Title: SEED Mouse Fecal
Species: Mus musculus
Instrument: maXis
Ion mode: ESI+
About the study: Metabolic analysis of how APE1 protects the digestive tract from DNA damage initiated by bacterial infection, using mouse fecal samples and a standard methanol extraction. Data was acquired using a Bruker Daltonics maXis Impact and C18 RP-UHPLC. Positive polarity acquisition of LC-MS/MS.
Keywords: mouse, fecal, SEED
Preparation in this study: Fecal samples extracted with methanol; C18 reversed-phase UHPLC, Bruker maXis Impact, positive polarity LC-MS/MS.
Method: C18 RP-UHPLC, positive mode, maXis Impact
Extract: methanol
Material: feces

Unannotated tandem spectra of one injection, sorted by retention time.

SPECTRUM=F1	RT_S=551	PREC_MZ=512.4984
| m/z (Th) | I(rel) [%] |
| :-: | :-: |
| 123.040 | 14 |
| 137.054 | 9 |
| 181.080 | 10 |
| 228.228 | 9 |
| 256.260 | 99 |
| 257.265 | 21 |
| 274.269 | 13 |
| 283.259 | 81 |
| 284.262 | 12 |
| 512.496 | 100 |

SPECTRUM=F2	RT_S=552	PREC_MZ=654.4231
| m/z (Th) | I(rel) [%] |
| :-: | :-: |
| 123.039 | 11 |
| 197.074 | 11 |
| 226.946 | 5 |
| 295.148 | 5 |
| 651.928 | 14 |
| 652.179 | 28 |
| 652.434 | 22 |
| 652.684 | 11 |
| 652.920 | 6 |
| 654.422 | 100 |

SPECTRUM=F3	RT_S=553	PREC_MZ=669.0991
| m/z (Th) | I(rel) [%] |
| :-: | :-: |
| 123.039 | 21 |
| 137.056 | 10 |
| 200.949 | 9 |
| 226.947 | 9 |
| 666.440 | 26 |
| 666.689 | 43 |
| 666.938 | 38 |
| 667.193 | 22 |
| 667.444 | 15 |
| 669.097 | 100 |

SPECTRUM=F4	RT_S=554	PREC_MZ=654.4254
| m/z (Th) | I(rel) [%] |
| :-: | :-: |
| 123.040 | 9 |
| 181.081 | 5 |
| 193.079 | 5 |
| 209.075 | 6 |
| 237.104 | 6 |
| 651.927 | 9 |
| 652.177 | 16 |
| 652.429 | 16 |
| 652.681 | 12 |
| 654.422 | 100 |

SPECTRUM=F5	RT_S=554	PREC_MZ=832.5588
| m/z (Th) | I(rel) [%] |
| :-: | :-: |
| 123.037 | 2 |
| 137.052 | 2 |
| 197.074 | 2 |
| 226.950 | 2 |
| 783.525 | 2 |
| 783.860 | 2 |
| 829.526 | 1 |
| 830.553 | 33 |
| 831.057 | 35 |
| 832.559 | 100 |

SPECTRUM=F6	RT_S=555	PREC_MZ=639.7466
| m/z (Th) | I(rel) [%] |
| :-: | :-: |
| 123.040 | 9 |
| 137.055 | 6 |
| 181.080 | 4 |
| 197.076 | 5 |
| 209.076 | 4 |
| 221.111 | 5 |
| 237.107 | 5 |
| 283.259 | 7 |
| 311.294 | 6 |
| 639.747 | 100 |

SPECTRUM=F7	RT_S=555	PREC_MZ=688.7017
| m/z (Th) | I(rel) [%] |
| :-: | :-: |
| 123.040 | 13 |
| 137.054 | 7 |
| 181.083 | 8 |
| 197.077 | 8 |
| 329.153 | 6 |
| 668.765 | 10 |
| 685.755 | 9 |
| 686.092 | 6 |
| 686.431 | 8 |
| 688.703 | 100 |

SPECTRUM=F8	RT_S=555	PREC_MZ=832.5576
| m/z (Th) | I(rel) [%] |
| :-: | :-: |
| 123.041 | 3 |
| 181.080 | 2 |
| 255.115 | 2 |
| 783.526 | 2 |
| 783.859 | 2 |
| 810.522 | 2 |
| 810.856 | 2 |
| 830.553 | 21 |
| 831.056 | 21 |
| 832.558 | 100 |

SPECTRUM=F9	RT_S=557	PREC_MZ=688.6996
| m/z (Th) | I(rel) [%] |
| :-: | :-: |
| 123.039 | 10 |
| 137.055 | 5 |
| 181.081 | 4 |
| 193.082 | 5 |
| 255.116 | 5 |
| 329.151 | 5 |
| 685.429 | 7 |
| 686.428 | 6 |
| 687.095 | 4 |
| 688.702 | 100 |

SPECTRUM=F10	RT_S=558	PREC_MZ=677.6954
| m/z (Th) | I(rel) [%] |
| :-: | :-: |
| 123.040 | 9 |
| 137.055 | 6 |
| 195.094 | 5 |
| 200.949 | 13 |
| 237.103 | 5 |
| 329.150 | 6 |
| 674.110 | 5 |
| 674.443 | 6 |
| 675.492 | 7 |
| 677.695 | 100 |

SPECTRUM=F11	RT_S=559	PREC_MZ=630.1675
| m/z (Th) | I(rel) [%] |
| :-: | :-: |
| 123.039 | 16 |
| 137.054 | 10 |
| 158.962 | 10 |
| 195.096 | 10 |
| 197.074 | 11 |
| 226.951 | 9 |
| 255.120 | 12 |
| 610.069 | 12 |
| 627.449 | 13 |
| 630.165 | 100 |

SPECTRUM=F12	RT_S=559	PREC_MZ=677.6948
| m/z (Th) | I(rel) [%] |
| :-: | :-: |
| 123.040 | 8 |
| 181.082 | 5 |
| 200.949 | 23 |
| 237.103 | 5 |
| 336.922 | 6 |
| 674.106 | 21 |
| 674.438 | 7 |
| 674.778 | 7 |
| 675.516 | 6 |
| 677.695 | 100 |
